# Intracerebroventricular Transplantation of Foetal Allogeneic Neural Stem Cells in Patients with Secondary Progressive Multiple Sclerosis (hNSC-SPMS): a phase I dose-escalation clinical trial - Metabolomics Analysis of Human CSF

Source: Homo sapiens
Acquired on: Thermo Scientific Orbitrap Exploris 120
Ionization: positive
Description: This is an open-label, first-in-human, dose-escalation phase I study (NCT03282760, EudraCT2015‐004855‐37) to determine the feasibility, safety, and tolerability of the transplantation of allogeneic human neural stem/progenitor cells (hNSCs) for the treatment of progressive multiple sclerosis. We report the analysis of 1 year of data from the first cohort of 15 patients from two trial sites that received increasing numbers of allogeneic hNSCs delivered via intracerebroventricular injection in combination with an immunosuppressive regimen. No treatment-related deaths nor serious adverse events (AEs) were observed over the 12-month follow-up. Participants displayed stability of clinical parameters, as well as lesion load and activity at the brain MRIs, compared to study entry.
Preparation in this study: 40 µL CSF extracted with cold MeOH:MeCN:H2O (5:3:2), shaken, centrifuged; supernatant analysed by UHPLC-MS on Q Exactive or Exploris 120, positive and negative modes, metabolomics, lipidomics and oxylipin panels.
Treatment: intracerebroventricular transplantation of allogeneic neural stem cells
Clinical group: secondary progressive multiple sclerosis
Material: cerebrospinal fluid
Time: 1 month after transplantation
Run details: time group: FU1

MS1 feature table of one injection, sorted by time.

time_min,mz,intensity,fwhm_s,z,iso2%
3.00,110.071,2.2e5,3,-,-
3.00,496.421,1.6e5,2,1,-
3.00,101.071,1.6e5,2,-,-
3.00,352.898,1.5e5,9,-,-
3.00,111.020,1.4e5,20,-,-
3.00,431.917,1.2e5,9,-,-
3.00,297.290,1.2e5,1,-,-
3.00,163.098,1.1e5,2,-,-
3.00,363.930,1.1e5,8,-,-
3.00,153.113,8.0e4,3,-,-
3.00,101.108,7.3e4,2,-,-
3.00,95.061,7.2e4,3,-,-
3.00,184.986,7.1e4,7,-,-
3.00,88.076,6.5e4,7,-,-
3.00,100.076,6.5e4,6,-,-
3.00,103.956,6.5e4,7,-,-
3.00,799.119,5.6e4,1,-,-
3.00,109.076,5.3e4,2,-,-
3.00,179.093,5.1e4,3,-,-
3.00,721.185,5.0e4,5,-,-
3.00,108.068,4.7e4,4,-,-
3.00,167.129,4.7e4,2,-,-
3.00,74.096,7.8e5,19,-,-
3.00,80.050,7.6e5,21,-,-
3.00,472.902,2.7e5,7,-,-
3.00,145.986,1.4e5,7,-,-
3.00,69.045,1.3e5,7,-,-
3.00,174.128,1.3e5,23,-,-
3.00,182.985,1.3e5,7,-,-
3.00,141.102,6.3e4,6,-,-
3.00,760.822,5.6e4,8,-,-
3.00,110.522,5.2e4,1,-,-
3.01,676.865,1.0e5,6,-,-
3.01,792.228,8.5e4,3,-,-
3.01,457.350,8.0e5,4,1,5
3.01,619.099,3.8e5,2,1,31
3.01,797.183,3.6e5,2,1,44
3.01,703.867,4.9e4,5,-,-
3.02,452.395,1.0e5,4,1,-
3.02,710.168,8.1e4,2,-,-
